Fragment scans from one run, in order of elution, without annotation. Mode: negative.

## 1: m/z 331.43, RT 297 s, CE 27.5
strong (>30%): 313.32
medium (5-30%): 314.25 331.25
weak (<5%): 273.12

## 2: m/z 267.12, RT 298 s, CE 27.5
strong (>30%): 179.06 249.16 223.13
medium (5-30%): 157.09 181.04 180.09 166.96 224.15 169.07 195.06 205.13 85.00 222.13 248.27
weak (<5%): 250.18 220.98 121.07 122.00 237.35 97.08 165.96 267.26 238.91 123.01 204.08 209.19 181.67 197.14

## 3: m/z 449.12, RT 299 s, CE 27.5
strong (>30%): 385.22
medium (5-30%): 386.32 242.99 355.19 431.20 404.30 285.14
weak (<5%): 405.19 432.12 419.07 403.66

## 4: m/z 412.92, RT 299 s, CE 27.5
strong (>30%): 368.94

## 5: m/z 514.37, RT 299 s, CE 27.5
strong (>30%): 514.27
medium (5-30%): 496.25 353.39
weak (<5%): 497.30 371.41 354.34 369.32 370.31 430.31 389.50 412.27 512.42 414.26 351.35 450.33 451.35 432.41 413.27 388.25 394.32 333.24 402.36 335.20 477.44

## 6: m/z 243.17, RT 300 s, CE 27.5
strong (>30%): 197.19
medium (5-30%): 225.19 223.16 207.16 127.09 224.29 99.06 198.23 243.12
weak (<5%): 97.09

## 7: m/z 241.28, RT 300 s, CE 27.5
strong (>30%): 223.18
medium (5-30%): 157.08 197.14 82.98 224.22
weak (<5%): 139.06

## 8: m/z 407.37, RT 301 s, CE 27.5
strong (>30%): 345.32 343.27
medium (5-30%): 344.56 346.32 353.25 289.17 327.31 371.24 389.48 325.24 251.23
weak (<5%): 354.39 341.37 328.31 372.40 363.23 390.47 290.26 362.43

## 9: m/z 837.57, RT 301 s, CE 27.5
strong (>30%): 407.33 429.21 411.24
medium (5-30%): 408.25 409.28 430.39 412.35
weak (<5%): 410.28 343.29 345.27 289.33

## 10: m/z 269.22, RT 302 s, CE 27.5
strong (>30%): 251.20 169.07
medium (5-30%): 223.17 250.41 252.22 249.19 224.15 171.08 195.11
weak (<5%): 225.16 233.16 269.11 170.15 197.18 221.17 209.16

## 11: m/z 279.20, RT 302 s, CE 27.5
strong (>30%): 261.12 233.19
medium (5-30%): 262.22 234.16
weak (<5%): 235.27

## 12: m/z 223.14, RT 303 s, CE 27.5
strong (>30%): 141.03
medium (5-30%): 123.96 95.97 195.13 205.19
weak (<5%): 223.06 98.10

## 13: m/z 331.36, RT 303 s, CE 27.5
strong (>30%): 313.26
medium (5-30%): 314.31
weak (<5%): 331.24

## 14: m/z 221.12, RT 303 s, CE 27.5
strong (>30%): 177.14
medium (5-30%): 203.03
weak (<5%): 123.06

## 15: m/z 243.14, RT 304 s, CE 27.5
strong (>30%): 197.14
medium (5-30%): 141.10 225.22 223.10 207.20
weak (<5%): 198.25 84.97 199.21 157.06

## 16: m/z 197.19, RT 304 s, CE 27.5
strong (>30%): 197.03
medium (5-30%): 179.03
weak (<5%): 165.04 153.15 180.06 82.97 180.97

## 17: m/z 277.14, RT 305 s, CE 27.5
strong (>30%): 233.29 205.21

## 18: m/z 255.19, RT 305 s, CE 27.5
strong (>30%): 141.05 237.08
medium (5-30%): 112.86 211.14 210.08
weak (<5%): 255.28 97.04 238.30 142.14 212.11

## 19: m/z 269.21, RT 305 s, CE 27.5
strong (>30%): 225.17 251.26 140.93 139.01
medium (5-30%): 156.97 250.46 226.24 155.17 142.98 252.19 223.24 127.08 221.47 224.23 269.14 205.18
weak (<5%): 88.01 151.09 197.23 233.29 183.06 152.41 123.12 209.24 169.13 141.97 249.58 199.07

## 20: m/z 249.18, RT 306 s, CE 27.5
strong (>30%): 205.10
medium (5-30%): 206.12

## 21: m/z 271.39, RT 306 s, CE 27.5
strong (>30%): 253.19 225.22
medium (5-30%): 226.25 254.24 252.18 141.02 143.00 144.13
weak (<5%): 269.24 155.15 113.09 271.39 251.19

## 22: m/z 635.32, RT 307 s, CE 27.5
strong (>30%): 407.30
medium (5-30%): 481.32 408.32 543.19 306.99 463.36 381.02
weak (<5%): 482.34 544.28 253.21 227.03 464.41

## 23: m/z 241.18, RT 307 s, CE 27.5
strong (>30%): 141.02

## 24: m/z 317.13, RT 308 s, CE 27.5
strong (>30%): 273.09
weak (<5%): 229.11 299.17

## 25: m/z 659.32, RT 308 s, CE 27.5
strong (>30%): 431.30 482.27 505.35
medium (5-30%): 329.05 566.37 567.21 244.97 432.26 481.30 487.26 483.32 306.98 565.39 330.05 506.27
weak (<5%): 568.31 488.41 277.32 246.04 381.19 484.31 254.25 331.15

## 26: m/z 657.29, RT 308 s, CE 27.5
strong (>30%): 481.28 565.23 329.01 245.04
medium (5-30%): 482.37 566.21 253.16
weak (<5%): 403.14 381.12 330.08

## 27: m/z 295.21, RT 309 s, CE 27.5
strong (>30%): 277.25 171.14 179.13
medium (5-30%): 251.18 278.28 195.05 181.05 276.20 183.17 189.00
weak (<5%): 112.93 155.19 180.18 237.00 252.19 172.24 292.22 182.55 184.09 295.25

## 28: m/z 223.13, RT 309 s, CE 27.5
strong (>30%): 205.14
medium (5-30%): 223.22
weak (<5%): 203.11 179.21 83.01

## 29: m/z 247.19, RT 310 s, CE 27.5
strong (>30%): 203.11
medium (5-30%): 149.10
weak (<5%): 229.19

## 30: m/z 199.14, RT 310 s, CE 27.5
strong (>30%): 199.07
weak (<5%): 181.01

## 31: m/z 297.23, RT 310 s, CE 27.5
strong (>30%): 184.97 279.20
medium (5-30%): 169.07 280.20 186.17
weak (<5%): 197.26 251.20

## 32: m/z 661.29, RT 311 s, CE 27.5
strong (>30%): 433.23
medium (5-30%): 507.33 434.22 569.23 489.25 307.03 245.12 508.32
weak (<5%): 570.24 279.20 490.33

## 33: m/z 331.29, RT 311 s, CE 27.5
strong (>30%): 313.31
medium (5-30%): 314.24
weak (<5%): 331.26 279.30

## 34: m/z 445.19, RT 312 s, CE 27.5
strong (>30%): 388.26
medium (5-30%): 221.10 313.21
weak (<5%): 415.37 401.27 177.10 314.29

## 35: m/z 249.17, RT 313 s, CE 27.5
strong (>30%): 205.16
medium (5-30%): 231.24
weak (<5%): 151.07 229.13

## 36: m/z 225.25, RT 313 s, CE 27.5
strong (>30%): 225.15
weak (<5%): 207.15 208.12

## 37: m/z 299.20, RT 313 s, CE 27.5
strong (>30%): 281.19 253.23 184.07 182.96
medium (5-30%): 185.03 282.24 254.29 169.27 239.22 299.17
weak (<5%): 167.19 185.98 113.11 198.04 213.12 234.32 227.11 199.00 212.08 240.25 172.07 168.52

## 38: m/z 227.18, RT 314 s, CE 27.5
strong (>30%): 227.19 208.09
medium (5-30%): 209.05
weak (<5%): 182.81

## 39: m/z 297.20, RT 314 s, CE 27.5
strong (>30%): 182.96 253.21 184.00
medium (5-30%): 297.16 139.02 198.06 155.06 254.31 233.23
weak (<5%): 170.04 279.25 197.06 225.12 185.05 251.17 212.06

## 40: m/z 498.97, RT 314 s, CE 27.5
strong (>30%): 249.22
medium (5-30%): 425.29 481.49 454.27 455.35 480.62 499.23 479.43 225.27
weak (<5%): 426.44 461.49 250.23 442.40 453.41 428.33 466.90 362.25 268.01

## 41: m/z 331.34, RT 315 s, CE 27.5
strong (>30%): 313.28
medium (5-30%): 314.35
weak (<5%): 331.24

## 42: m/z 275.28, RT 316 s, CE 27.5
strong (>30%): 231.20
medium (5-30%): 177.11 257.24

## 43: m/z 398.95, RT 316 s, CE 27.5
strong (>30%): 355.32 371.19
medium (5-30%): 327.23 284.94 257.15 343.22
weak (<5%): 298.20 354.34 314.21

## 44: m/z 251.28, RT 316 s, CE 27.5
strong (>30%): 233.21
medium (5-30%): 251.18 234.24
weak (<5%): 231.22 206.19 215.28

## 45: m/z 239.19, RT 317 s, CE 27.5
strong (>30%): 239.15
medium (5-30%): 221.21
weak (<5%): 222.39 165.09 194.06

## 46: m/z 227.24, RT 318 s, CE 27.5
strong (>30%): 227.17
weak (<5%): 209.13 153.06 125.05

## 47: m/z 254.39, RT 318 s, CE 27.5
strong (>30%): 254.51
medium (5-30%): 234.35
weak (<5%): 238.01 233.33 211.32 238.97 197.13 122.77

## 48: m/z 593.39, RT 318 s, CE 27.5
strong (>30%): 277.20 413.20 315.04 241.04
medium (5-30%): 278.24 414.26 316.02
weak (<5%): 222.92

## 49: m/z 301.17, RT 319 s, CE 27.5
strong (>30%): 257.17
medium (5-30%): 203.13
weak (<5%): 283.25

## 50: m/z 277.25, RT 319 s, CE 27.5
strong (>30%): 233.14 259.17
medium (5-30%): 234.10 179.24
weak (<5%): 275.23 257.28 258.51

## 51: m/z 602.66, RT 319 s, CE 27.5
strong (>30%): 301.21 277.19 257.25
medium (5-30%): 278.31 302.21
weak (<5%): 258.17 433.35 253.10 273.15 325.30 203.08 544.37 557.30 545.57 528.50

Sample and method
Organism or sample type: Rattus norvegicus
Mass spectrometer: Thermo Q Exactive Orbitrap
Study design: Study of cerebral metabolite pools in rat brain after acute cocaine injection and after withdrawal following repeated cocaine, compared with controls.
Run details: method: negative mode, reversed phase C18-PFP; material: brain tissue; chromatography: Reversed phase; ACE Excel 2 C18-PFP (100 x 2.1mm, 2um)
Project: Cocaine administration and withdrawal
Repository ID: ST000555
